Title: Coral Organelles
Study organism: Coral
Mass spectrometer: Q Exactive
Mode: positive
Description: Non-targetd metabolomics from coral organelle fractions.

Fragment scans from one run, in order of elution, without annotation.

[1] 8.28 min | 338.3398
strong (>30%): 256.2624
medium (5-30%): 257.2646 338.3399

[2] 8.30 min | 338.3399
strong (>30%): 256.2622
medium (5-30%): 256.2234 257.2640 338.3375
weak (<5%): 116.1085

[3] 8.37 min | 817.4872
strong (>30%): 515.2605 817.4870
medium (5-30%): 243.0829 516.2639 543.2935 544.2964
weak (<5%): 185.0421 517.2663

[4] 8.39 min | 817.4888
strong (>30%): 515.2626 543.2939 817.4929
medium (5-30%): 185.0424 243.0800
weak (<5%): 120.0889 151.9367 199.1477 284.8155 288.1160 308.8069 331.2148 360.3196 361.2541 393.2856 516.2385 544.3003 545.3055

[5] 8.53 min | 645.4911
strong (>30%): 645.4875
medium (5-30%): 108.0537 242.8442 250.8515 267.0831 277.1321 300.7899 335.1965 482.8239 583.2592

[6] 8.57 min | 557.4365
strong (>30%): 557.4342
weak (<5%): 161.1071 173.1223 178.9072 184.8878 192.0234 193.1145 225.0365 240.2052 259.1668 284.8208

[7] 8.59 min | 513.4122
strong (>30%): 513.4164
medium (5-30%): 193.0858 214.0898 323.1007 328.8276 381.1833 456.2458

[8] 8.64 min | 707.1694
strong (>30%): 707.1693
medium (5-30%): 223.0614 299.0635 355.0687 357.0658
weak (<5%): 149.0470 167.0525 224.0611 225.0421 225.0671 285.0071 287.0115 297.0815 300.0562 301.0572 356.0646 359.0250 361.0269

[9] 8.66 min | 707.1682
strong (>30%): 707.1710
medium (5-30%): 223.0609 227.0413 270.1000 285.0075 287.0057 288.9998 299.0685 301.0521 355.0652 357.0700 361.0320 430.0838 551.3307
weak (<5%): 193.0858 207.0298 256.2319 302.0672

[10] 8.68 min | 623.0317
strong (>30%): 477.9889 540.0065 558.0157 623.0305
medium (5-30%): 289.9417 331.9506 333.9476 351.9578 353.9539 373.9627 393.9692 413.9764 415.9735 455.9864 457.9837 475.9921 478.9891 541.0125

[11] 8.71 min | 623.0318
strong (>30%): 477.9891 540.0054 558.0175 623.0322
medium (5-30%): 125.9920 289.9428 290.9262 331.9520 351.9597 352.9413 393.9685 413.9759 415.9720 455.9849 457.9835 475.9938 541.0056 602.0223

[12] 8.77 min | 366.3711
strong (>30%): 284.2931
medium (5-30%): 285.2966 366.3713
